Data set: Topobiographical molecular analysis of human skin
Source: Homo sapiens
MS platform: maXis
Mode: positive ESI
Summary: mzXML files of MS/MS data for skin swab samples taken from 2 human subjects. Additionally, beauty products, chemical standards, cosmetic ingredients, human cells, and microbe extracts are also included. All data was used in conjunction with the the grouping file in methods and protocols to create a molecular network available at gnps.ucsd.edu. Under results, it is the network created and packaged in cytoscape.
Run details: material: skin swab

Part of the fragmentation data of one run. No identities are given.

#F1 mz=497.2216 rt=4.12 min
"125.0962","67"; "131.0689","73"; "139.0504","79"; "145.0743","79"; "149.0961","73";
"150.1028","73"; "155.0684","76"; "157.1176","79"; "163.1174","73"; "167.1052","67";
"177.1163","76"; "183.1422","67"; "186.0677","67"; "209.0478","76"; "259.0942","511";
"259.1332","67"; "260.1005","108"; "261.1082","1000"; "262.1129","267"; "358.7112","73";
"386.7063","79"; "389.2282","73"; "443.3032","89"; "451.9048","70"; "462.2661","105";
"463.2727","79"; "478.2517","73"; "495.2688","73"

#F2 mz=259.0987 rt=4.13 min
"99.0454","581"; "109.1025","465"; "121.0395","465"; "129.0886","581"; "136.1219","465";
"149.1349","465"; "164.0731","930"; "165.0631","558"; "165.0810","511"; "194.1622","558";
"216.1293","581"; "220.0401","442"; "239.8673","535"; "240.1383","511"; "257.2440","1000"

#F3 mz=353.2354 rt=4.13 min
"113.0987","735"; "117.0784","618"; "149.1276","706"; "168.1064","559"; "175.0358","647";
"175.1068","559"; "175.1542","647"; "177.0300","676"; "191.0627","647"; "204.0618","618";
"219.1033","765"; "252.1242","618"; "267.1180","618"; "281.8435","559"; "315.1934","500";
"334.2224","559"; "351.0446","618"; "351.1328","529"; "351.2080","1000"

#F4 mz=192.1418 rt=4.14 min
"91.0547","129"; "92.0580","93"; "93.0680","102"; "100.0750","61"; "103.0543","59";
"108.0936","54"; "108.9095","46"; "118.0648","54"; "119.0499","1000"; "120.0516","144";
"121.0483","54"; "135.1163","76"; "136.1196","56"; "155.1007","49"; "156.0578","49";
"175.1456","37"; "176.0974","59"; "177.1241","51"; "190.1030","63"

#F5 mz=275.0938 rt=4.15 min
"135.0801","778"; "153.1286","815"; "163.1505","703"; "165.0555","889"; "165.0887","815";
"181.0683","963"; "214.1190","703"; "220.1286","1000"; "230.1574","815"; "240.0891","703";
"241.0898","740"; "256.1900","703"; "265.1235","703"; "271.0152","703"

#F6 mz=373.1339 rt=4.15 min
"115.0843","31"; "153.0192","160"; "153.0917","30"; "163.0725","38"; "165.0567","52";
"181.0148","31"; "182.0408","34"; "193.0834","30"; "213.1177","37"; "217.1595","30";
"241.0852","47"; "244.0715","41"; "253.0628","38"; "257.0521","39"; "271.0601","47";
"285.0439","51"; "289.1060","34"; "293.2142","31"; "298.0465","47"; "299.0507","101";
"313.0638","55"; "316.0890","46"; "327.0453","37"; "328.0571","53"; "342.0711","42";
"343.0798","91"; "358.0944","64"; "373.1287","1000"

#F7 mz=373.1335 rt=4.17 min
"99.0435","380"; "125.0253","338"; "131.0462","395"; "153.0376","296"; "157.0853","310";
"164.0831","395"; "169.0823","352"; "181.0107","676"; "185.1225","352"; "186.1511","380";
"191.1059","296"; "196.0535","338"; "215.1776","296"; "225.0481","366"; "229.1391","310";
"239.0337","296"; "258.0660","310"; "259.2229","310"; "269.0779","338"; "279.2198","324";
"282.0497","437"; "296.1083","310"; "299.0549","451"; "300.0507","338"; "327.0480","718";
"343.0776","1000"; "347.1147","310"; "353.1339","338"

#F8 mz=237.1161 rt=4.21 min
"97.0630","68"; "105.0333","478"; "106.0385","107"; "115.0765","253"; "117.0703","55";
"118.0745","68"; "125.0967","57"; "131.0849","63"; "133.1031","65"; "148.1194","52";
"163.0752","1000"; "164.0807","99"; "167.0694","57"; "168.9738","50"; "173.1289","68";
"175.1070","68"; "176.1160","63"; "177.0872","50"; "199.1530","50"; "210.1071","57";
"235.1317","78"

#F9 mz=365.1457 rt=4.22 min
"105.0316","869"; "165.1246","869"; "179.0196","1000"; "185.1388","1000"; "193.1277","826";
"223.0970","912"; "233.0440","869"; "243.1051","695"; "249.1403","869"; "259.1718","826";
"283.1871","912"; "307.1783","869"; "347.2051","956"; "363.2003","695"

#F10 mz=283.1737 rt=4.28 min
"79.9147","50"; "107.0495","1000"; "108.0547","76"; "111.0781","56"; "133.0635","60";
"147.0810","80"; "148.0880","56"; "149.1011","43"; "151.1155","58"; "161.0963","50";
"172.1154","50"; "173.0557","45"; "177.1228","45"; "179.0569","43"; "179.1048","43";
"183.1020","50"; "183.1370","45"; "189.1244","162"; "191.1381","48"; "193.0476","41";
"211.9412","52"; "224.1225","45"; "227.0974","41"; "243.2325","48"; "245.1027","45";
"247.1655","78"; "247.2386","106"; "261.0894","50"

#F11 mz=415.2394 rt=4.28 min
"98.1089","312"; "101.1140","237"; "119.0487","247"; "125.0949","269"; "132.0839","215";
"133.1003","462"; "135.0779","495"; "143.1045","237"; "153.0919","237"; "161.9896","215";
"163.1125","247"; "171.1011","484"; "189.1131","914"; "195.1055","226"; "226.1546","226";
"226.1904","258"; "227.1275","1000"; "228.1313","376"; "235.1343","215"; "245.1401","258";
"261.1082","366"; "283.1571","237"; "336.2556","301"; "370.3035","226"; "383.1999","247";
"397.2213","559"; "397.8105","237"; "398.2299","312"

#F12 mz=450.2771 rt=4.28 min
"97.1062","60"; "107.0857","176"; "120.0639","48"; "121.0373","53"; "155.0983","48";
"171.1016","134"; "172.1050","58"; "175.0965","53"; "188.0283","53"; "189.0548","48";
"207.1045","51"; "227.1274","760"; "228.1280","109"; "229.1362","48"; "233.1108","51";
"245.1370","448"; "246.1443","74"; "290.1958","48"; "298.1613","51"; "306.1200","51";
"397.2203","210"; "398.2239","65"; "415.2340","1000"; "415.2835","51"; "416.2362","120";
"417.2370","171"; "433.2373","69"; "448.2811","48"

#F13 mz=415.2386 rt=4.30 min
"99.0475","63"; "125.0956","111"; "138.0518","61"; "171.1017","229"; "181.0524","58";
"186.1275","61"; "189.1108","163"; "191.0706","63"; "196.1232","61"; "199.1306","63";
"212.1525","76"; "225.1570","63"; "227.1253","290"; "228.1292","66"; "244.1822","68";
"247.1332","71"; "262.1152","68"; "277.0778","61"; "315.2662","66"; "354.2745","66";
"361.2517","68"; "371.0767","63"; "397.2278","89"; "399.2354","87"; "400.1973","63";
"413.2105","92"; "413.2745","118"; "415.2339","1000"

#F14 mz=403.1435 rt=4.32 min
"105.0031","358"; "125.0666","358"; "134.0355","403"; "137.1003","358"; "145.1199","358";
"163.0730","358"; "185.0858","388"; "196.0369","358"; "199.0211","358"; "209.1573","373";
"227.1243","716"; "237.0984","448"; "242.0494","448"; "243.0628","358"; "260.1178","1000";
"265.1322","373"; "276.0886","463"; "278.1284","895"; "279.1932","492"; "297.1323","373";
"301.0707","507"; "311.0443","612"; "330.0662","492"; "346.2006","448"; "385.2232","463";
"388.1271","597"; "401.1815","373"; "401.2335","597"

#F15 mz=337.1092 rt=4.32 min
"100.0512","96"; "109.0694","89"; "117.0700","70"; "121.0418","92"; "131.0030","81";
"135.9620","70"; "151.0471","78"; "168.0860","74"; "169.0462","89"; "183.1020","92";
"191.1380","70"; "209.0595","92"; "209.1199","85"; "211.0930","114"; "221.1092","89";
"223.0944","92"; "251.1184","85"; "266.2028","85"; "274.0876","70"; "276.0892","118";
"293.1779","74"; "303.1938","74"; "321.1875","70"; "321.2211","103"; "335.1889","55";
"335.2218","125"; "337.1046","1000"

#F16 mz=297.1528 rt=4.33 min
"107.0498","1000"; "115.0822","53"; "123.0846","53"; "133.0666","144"; "133.1026","60";
"137.9630","53"; "143.0770","48"; "156.1126","72"; "176.9402","48"; "181.0818","50";
"209.1163","62"; "215.0815","53"; "219.0829","50"; "229.1422","53"; "234.1014","48";
"236.1287","48"; "237.1176","53"; "237.2237","50"; "251.1027","134"; "251.1594","50";
"256.1242","50"; "257.2470","201"; "261.2243","60"; "276.0866","117"; "277.2144","117";
"279.2032","50"; "295.1616","62"; "295.1957","60"

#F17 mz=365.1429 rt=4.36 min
"113.0586","710"; "123.0449","645"; "151.0740","613"; "166.0994","1000"; "196.0536","710";
"235.0866","613"; "235.1125","613"; "247.0968","742"; "247.1207","613"; "255.1261","742";
"260.1041","774"; "265.1463","677"; "295.2368","613"; "305.1745","645"; "327.2284","484";
"335.2235","548"; "345.0696","903"; "363.1773","710"

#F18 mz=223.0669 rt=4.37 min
"95.0831","194"; "123.1202","224"; "125.0933","224"; "145.1222","194"; "153.0073","255";
"155.1056","275"; "178.9664","245"; "179.0887","194"; "190.9992","377"; "193.9989","214";
"195.1554","204"; "200.0827","194"; "204.1215","235"; "206.1318","224"; "207.0313","1000";
"207.1350","265"; "209.0096","510"; "210.0147","173"; "221.1980","133"; "223.0666","449"

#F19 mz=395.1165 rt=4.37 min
"99.0435","525"; "99.0573","500"; "136.1196","475"; "167.1181","550"; "177.1756","525";
"180.0959","500"; "207.1436","500"; "209.1629","500"; "245.1928","525"; "253.1419","600";
"276.1452","475"; "294.2058","575"; "304.2130","475"; "322.1338","500"; "337.0907","550";
"352.2116","475"; "359.2047","525"; "359.2349","475"; "365.1551","450"; "379.2479","500";
"380.0891","400"; "381.0944","1000"; "392.2663","625"; "393.1796","400"; "393.2141","550";
"393.2399","475"; "393.2525","350"

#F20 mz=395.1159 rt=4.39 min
"95.0870","54"; "102.0698","76"; "105.0723","54"; "121.0943","54"; "137.0979","71";
"139.0791","65"; "145.0600","54"; "152.1167","54"; "153.0892","57"; "156.0777","68";
"167.1463","59"; "177.0909","96"; "187.0752","57"; "198.1245","54"; "205.1254","54";
"223.1774","59"; "261.0732","68"; "271.1658","57"; "283.1636","59"; "295.1853","59";
"300.0454","59"; "333.0946","59"; "338.0880","68"; "361.2650","71"; "365.1488","65";
"379.0930","62"; "393.2311","207"; "395.1102","1000"

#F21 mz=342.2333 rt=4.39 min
"105.0333","486"; "125.0234","188"; "125.0939","362"; "153.0188","515"; "163.0763","1000";
"171.0242","203"; "171.1010","370"; "181.0157","268"; "189.1120","275"; "199.0248","275";
"200.1268","275"; "214.0679","181"; "228.1271","290"; "237.1470","203"; "240.2339","232";
"249.1858","993"; "250.1855","217"; "267.1954","333"; "268.1943","283"; "284.0576","239";
"285.0767","486"; "286.0803","181"; "296.2122","297"; "308.1930","268"; "313.0670","398";
"324.2177","348"; "327.2080","188"; "328.0893","348"

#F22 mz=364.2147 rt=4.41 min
"106.0733","117"; "107.0399","112"; "123.0801","107"; "133.1021","102"; "135.0802","117";
"137.0607","128"; "147.1628","128"; "155.0833","112"; "165.0945","128"; "192.0516","107";
"204.1187","133"; "227.1668","92"; "245.1648","128"; "322.1231","107"; "323.0726","97";
"326.1033","97"; "332.1048","97"; "345.2097","97"; "345.7012","102"; "347.2074","112";
"348.2588","87"; "350.0751","71"; "362.2009","87"; "364.2097","1000"

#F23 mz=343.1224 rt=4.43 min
"93.0680","103"; "99.0455","121"; "105.0320","157"; "107.0852","175"; "136.9792","112";
"153.0186","188"; "163.0749","1000"; "164.0781","161"; "167.1078","112"; "171.1042","309";
"181.0105","134"; "182.1153","112"; "186.1790","121"; "189.1131","170"; "199.0232","108";
"228.1211","170"; "233.1878","215"; "242.0524","121"; "268.1928","121"; "285.0818","117";
"306.2102","139"; "307.1886","148"; "308.2209","188"; "313.0659","184"; "324.2149","170";
"326.2325","233"; "341.1657","108"; "341.2784","130"

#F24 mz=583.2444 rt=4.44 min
"144.0751","421"; "155.0981","667"; "177.1128","439"; "198.1385","439"; "201.1132","368";
"221.1397","491"; "232.1342","509"; "241.0821","404"; "253.1797","404"; "267.1311","421";
"284.0843","386"; "309.2059","386"; "319.6656","404"; "321.2030","421"; "350.1996","491";
"362.1384","404"; "363.0773","386"; "364.8942","421"; "372.1955","386"; "375.1933","404";
"377.2912","368"; "429.2220","386"; "439.1645","404"; "447.7977","421"; "523.2209","491";
"550.8162","579"; "580.3461","474"; "581.3550","1000"

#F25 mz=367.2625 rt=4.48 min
"135.0456","54"; "175.1439","69"; "177.1625","66"; "183.1047","60"; "201.1670","92";
"209.1228","54"; "211.1084","54"; "211.1720","63"; "224.9065","57"; "227.1303","54";
"244.1015","63"; "251.1437","66"; "252.1624","63"; "269.1889","57"; "290.2025","57";
"302.1880","80"; "315.1780","54"; "319.1578","57"; "323.2769","60"; "335.2173","69";
"349.2367","52"; "350.1776","63"; "351.2144","54"; "365.1359","1000"; "365.1896","95"

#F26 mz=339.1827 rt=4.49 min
"131.0827","162"; "153.0893","171"; "160.1175","171"; "163.0714","162"; "167.1182","171";
"205.1216","145"; "210.1204","154"; "213.0047","188"; "236.0157","179"; "265.0007","197";
"283.2173","188"; "297.0620","128"; "336.1280","171"; "337.1032","1000"

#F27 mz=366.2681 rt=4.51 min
"93.0700","342"; "107.0708","289"; "120.8538","289"; "142.9391","276"; "158.0787","250";
"163.0211","276"; "184.1042","211"; "205.2025","276"; "215.1807","250"; "221.1949","250";
"244.1107","289"; "257.1976","303"; "266.1379","289"; "276.2081","316"; "348.2579","553";
"349.2674","224"; "364.1789","250"; "364.2160","303"; "366.2657","1000"

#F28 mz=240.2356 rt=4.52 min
"105.0341","537"; "111.0487","183"; "147.1145","116"; "149.0912","134"; "157.1002","122";
"163.0763","1000"; "164.0791","122"; "170.9956","122"; "189.0984","159"; "196.1398","128";
"201.9769","116"

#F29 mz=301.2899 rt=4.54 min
"240.2326","1000"; "241.2358","117"

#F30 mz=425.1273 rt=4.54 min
"121.0636","178"; "147.0470","163"; "156.1845","217"; "159.1026","178"; "183.0777","155";
"184.0771","178"; "223.0319","147"; "230.1484","170"; "240.2320","1000"; "241.2374","310";
"242.2442","170"; "275.1285","116"; "278.1111","147"; "279.0336","194"; "291.7386","209";
"311.9810","163"; "336.1751","163"; "352.0512","147"; "359.0728","147"; "369.1907","170";
"375.2704","194"; "389.1538","186"; "410.0966","875"; "422.2799","163"; "423.1964","155";
"423.2320","186"; "423.2845","589"

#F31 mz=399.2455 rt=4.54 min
"121.0286","381"; "149.0597","607"; "153.0124","560"; "159.9765","274"; "196.0582","322";
"211.1318","345"; "227.1267","929"; "245.0463","322"; "251.0689","298"; "252.0441","286";
"259.0677","369"; "284.0660","488"; "287.0528","1000"; "293.0419","393"; "294.0626","310";
"299.0559","619"; "299.0981","536"; "300.0592","452"; "315.0510","786"; "329.0672","464";
"330.0663","405"; "339.0884","322"; "354.0630","345"; "357.0594","774"; "365.2234","298";
"371.0741","405"; "390.6849","310"; "397.2949","381"

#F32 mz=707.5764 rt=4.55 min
"126.0520","44"; "175.0359","36"; "192.1177","35"; "240.2315","297"; "241.2387","106";
"262.2149","135"; "283.1569","43"; "299.3073","51"; "302.2906","36"; "307.2718","279";
"308.2706","92"; "343.2965","80"; "353.1861","35"; "364.7575","36"; "365.2775","1000";
"366.2133","59"; "366.2794","267"; "381.2379","80"; "399.2507","65"; "408.2996","39";
"533.4120","123"; "533.9118","68"; "534.4256","57"; "537.5291","41"; "682.7988","36";
"704.5552","71"; "705.0588","71"; "705.5638","39"

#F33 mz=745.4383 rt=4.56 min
"183.1742","51"; "240.2321","1000"; "241.2362","221"; "242.2385","40"; "343.2956","530";
"344.2983","159"; "345.3001","49"; "365.2748","76"; "366.2768","40"; "707.5697","33"

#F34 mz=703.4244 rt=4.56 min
"93.0738","71"; "126.0507","155"; "194.0847","81"; "208.0917","68"; "240.2317","1000";
"241.2303","102"; "262.2134","235"; "279.1797","71"; "282.1708","71"; "295.2058","68";
"301.2827","152"; "307.2687","409"; "343.2957","74"; "357.6614","77"; "365.2756","638";
"366.2749","118"; "381.2371","198"; "382.2452","93"; "399.2421","124"; "400.2536","105";
"415.2467","108"; "459.2888","68"; "487.2743","84"; "493.8089","68"; "524.3221","68";
"533.4133","211"; "533.9199","195"; "700.5818","74"

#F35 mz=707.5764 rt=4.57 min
"102.0698","78"; "123.0802","64"; "126.0566","115"; "197.1407","62"; "234.1451","62";
"240.2325","418"; "256.1559","64"; "261.9960","64"; "262.2130","182"; "263.2150","64";
"269.1562","64"; "273.1404","62"; "299.1920","64"; "307.2695","255"; "320.1743","67";
"326.2038","72"; "343.2959","164"; "353.2460","64"; "365.1338","64"; "365.2759","1000";
"366.2794","340"; "367.2821","107"; "381.2577","78"; "533.4106","134"; "533.9182","80";
"571.6765","72"; "704.3866","83"; "704.5441","115"

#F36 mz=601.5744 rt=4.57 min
"109.9453","53"; "128.0840","47"; "135.1172","51"; "153.1311","45"; "169.1030","51";
"183.1736","81"; "228.1291","49"; "240.2323","816"; "241.2327","77"; "243.1549","60";
"255.8601","51"; "261.1108","96"; "301.2850","1000"; "302.2862","288"; "303.1876","45";
"303.2871","47"; "309.2131","47"; "365.1335","92"; "365.1754","53"; "365.2741","111";
"366.2908","49"; "394.2258","45"; "411.6853","47"; "457.1738","51"; "515.7444","62";
"517.2943","51"; "543.2880","49"; "578.9200","51"

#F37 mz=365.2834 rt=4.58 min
"109.0985","121"; "111.0802","111"; "121.0405","126"; "121.1009","106"; "152.0995","111";
"183.1342","111"; "193.1166","101"; "217.0687","111"; "218.0863","96"; "240.2318","1000";
"241.2391","298"; "262.2177","359"; "281.1299","106"; "305.1188","121"; "307.2686","510";
"308.2691","96"; "310.2068","101"; "338.2526","106"; "341.7242","96"; "345.2079","101";
"347.2201","197"; "347.6929","121"; "349.2122","369"; "349.2538","298"; "351.2199","111";
"362.7589","101"; "363.2039","167"; "363.2783","116"

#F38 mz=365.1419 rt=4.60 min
"97.0631","487"; "118.0638","513"; "120.8866","539"; "121.0397","513"; "126.0514","487";
"147.1146","641"; "149.0219","667"; "149.0574","487"; "156.0729","513"; "163.0795","667";
"170.0896","667"; "175.0834","487"; "184.0907","539"; "191.1408","539"; "205.1228","513";
"206.1948","487"; "243.1007","692"; "249.1093","564"; "262.2150","692"; "267.1151","487";
"287.1961","513"; "301.8322","487"; "307.2713","590"; "347.1892","667"; "348.2271","539";
"349.2114","872"; "350.2148","513"; "363.2153","1000"

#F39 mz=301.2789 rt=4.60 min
"240.2325","1000"; "241.2370","203"; "242.2320","59"

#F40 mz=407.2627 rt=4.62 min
"121.0377","85"; "127.0421","81"; "155.1032","85"; "165.0174","92"; "169.0101","100";
"183.0240","107"; "184.0344","85"; "192.0297","96"; "195.0500","85"; "199.1643","96";
"205.8409","92"; "219.1329","92"; "228.0812","85"; "242.0773","85"; "248.1281","96";
"269.0585","89"; "301.0762","85"; "303.0761","92"; "326.0784","92"; "330.0779","125";
"331.0722","136"; "358.0618","159"; "359.0722","122"; "361.1482","89"; "374.0941","111";
"375.0998","133"; "404.1400","812"; "405.1458","1000"

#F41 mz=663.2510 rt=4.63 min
"102.0658","78"; "127.1071","74"; "144.0847","84"; "145.1031","74"; "171.1127","78";
"173.0871","74"; "177.1307","78"; "188.0965","81"; "211.0968","74"; "222.1303","74";
"229.1265","74"; "230.1485","74"; "243.1519","91"; "259.0907","97"; "261.1100","754";
"262.1144","223"; "278.1710","104"; "291.1855","78"; "338.1722","81"; "395.0748","117";
"396.0692","94"; "425.1214","1000"; "426.1234","340"; "427.1262","110"; "455.2418","78";
"567.3401","78"; "649.2610","81"; "660.4130","87"

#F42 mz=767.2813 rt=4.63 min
"108.0564","71"; "149.0986","71"; "201.1303","94"; "203.1060","68"; "221.1476","71";
"273.1832","68"; "291.1991","71"; "306.3287","81"; "310.1893","75"; "319.1826","71";
"335.0608","78"; "335.2173","68"; "355.8817","71"; "361.1983","71"; "365.1365","1000";
"366.1324","218"; "395.0727","208"; "421.2973","88"; "425.0272","68"; "425.1192","448";
"426.1257","224"; "428.0081","68"; "431.2183","68"; "433.2023","78"; "455.1939","71";
"477.2720","81"; "491.5366","97"; "764.5541","81"

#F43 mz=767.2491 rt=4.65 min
"171.1152","70"; "240.2309","75"; "249.8188","59"; "326.0709","67"; "330.3102","62";
"335.0542","129"; "350.0822","88"; "365.0999","907"; "365.1317","491"; "366.1037","323";
"366.1382","140"; "367.1381","85"; "367.1956","67"; "394.2534","59"; "395.0702","328";
"396.0793","70"; "409.0995","67"; "423.2263","72"; "425.1187","1000"; "425.2238","65";
"426.1219","287"; "429.2675","59"; "434.2372","72"; "508.6217","78"; "526.6420","59";
"579.6712","59"; "676.3929","65"; "731.5973","62"

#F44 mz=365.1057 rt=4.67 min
"113.0628","34"; "119.0855","34"; "139.0510","34"; "141.0910","47"; "148.1097","38";
"165.0568","40"; "167.0641","38"; "186.1057","36"; "202.0273","34"; "213.1091","40";
"247.1236","40"; "262.2277","42"; "272.2047","36"; "286.2061","42"; "317.1291","36";
"318.2418","36"; "327.1129","47"; "329.2523","38"; "335.0554","42"; "344.0213","42";
"346.1523","42"; "347.2147","36"; "350.0731","96"; "350.0816","42"; "353.2160","45";
"362.1866","36"; "363.2162","65"; "365.1003","1000"

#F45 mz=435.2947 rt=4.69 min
"99.0435","522"; "121.0389","409"; "139.0482","1000"; "141.0934","432"; "163.0768","522";
"175.0569","432"; "181.0924","454"; "190.0784","477"; "193.0889","432"; "193.1193","432";
"203.1427","614"; "228.1350","454"; "230.1454","432"; "245.1437","454"; "325.1489","454";
"334.2713","432"; "349.1958","500"; "363.2192","432"; "398.1553","432"; "401.2079","545";
"433.2091","318"; "433.2545","614"

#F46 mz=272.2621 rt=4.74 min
"102.0517","477"; "104.0726","546"; "113.0924","546"; "127.1138","500"; "155.1081","546";
"191.1847","636"; "219.1122","500"; "237.1872","386"; "240.2348","863"; "254.2471","1000"

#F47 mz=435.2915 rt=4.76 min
"97.0611","27"; "99.0772","38"; "121.0405","119"; "127.0735","35"; "127.9895","29";
"139.0514","104"; "151.1449","27"; "185.1388","34"; "197.1073","33"; "229.1453","35";
"273.0847","31"; "277.1341","31"; "281.1801","29"; "304.2271","27"; "313.2045","34";
"319.2253","29"; "351.1121","30"; "363.1459","27"; "365.1436","27"; "369.0612","30";
"410.0533","33"; "415.0324","31"; "415.2201","29"; "420.1433","29"; "425.2241","31";
"433.2650","143"; "433.3555","29"; "435.2853","1000"

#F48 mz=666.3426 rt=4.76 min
"85.0694","131"; "99.0416","125"; "105.0697","173"; "111.0802","137"; "127.0757","125";
"129.0669","131"; "130.0695","131"; "133.0889","143"; "147.0749","143"; "154.0798","161";
"155.0690","500"; "173.0834","304"; "191.1078","131"; "214.1757","161"; "227.1411","143";
"229.1513","131"; "261.1320","143"; "273.0551","137"; "347.1914","155"; "421.9097","131";
"549.9633","131"; "589.8542","167"; "627.3368","208"; "649.3046","1000"; "650.3063","953";
"651.3077","137"; "663.3916","202"; "664.3756","185"

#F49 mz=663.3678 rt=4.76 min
"111.0450","236"; "119.0878","87"; "121.1031","76"; "125.0956","80"; "145.1008","76";
"151.1106","94"; "155.0711","389"; "155.1032","80"; "173.0817","118"; "204.0791","87";
"209.1199","101"; "233.1412","76"; "273.1701","76"; "387.2504","87"; "415.2223","149";
"475.2537","94"; "520.0928","76"; "527.2491","97"; "543.1215","94"; "559.3183","87";
"596.7551","87"; "627.3082","80"; "638.4452","80"; "645.3589","146"; "649.3071","1000";
"650.3135","281"; "652.3754","87"; "661.3987","104"

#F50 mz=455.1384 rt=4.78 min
"97.0650","198"; "109.0238","208"; "111.0488","248"; "115.0545","198"; "123.1199","188";
"127.0780","208"; "133.0820","228"; "139.0534","228"; "141.1096","198"; "157.0979","198";
"173.1290","188"; "179.1501","228"; "208.1407","188"; "273.1142","218"; "297.7324","198";
"309.0524","188"; "339.1016","188"; "349.0178","198"; "367.0435","218"; "372.7062","267";
"395.3558","198"; "425.0778","386"; "437.2630","257"; "440.1053","1000"; "441.1026","168";
"453.1191","188"; "453.1657","188"; "453.2400","198"

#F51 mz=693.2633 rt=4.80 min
"127.1183","46"; "155.0685","42"; "190.0675","42"; "221.0529","44"; "233.0075","46";
"246.1464","44"; "261.1096","1000"; "262.1125","133"; "263.1622","60"; "271.0579","42";
"271.1921","46"; "320.0056","42"; "320.9182","64"; "340.1859","44"; "353.0555","42";
"416.7634","44"; "425.0824","119"; "440.1068","46"; "455.1295","782"; "456.1330","277";
"457.1423","75"; "471.2665","52"; "503.3103","58"; "505.1527","64"; "525.0965","42";
"657.3712","54"; "685.9041","62"; "691.4241","46"
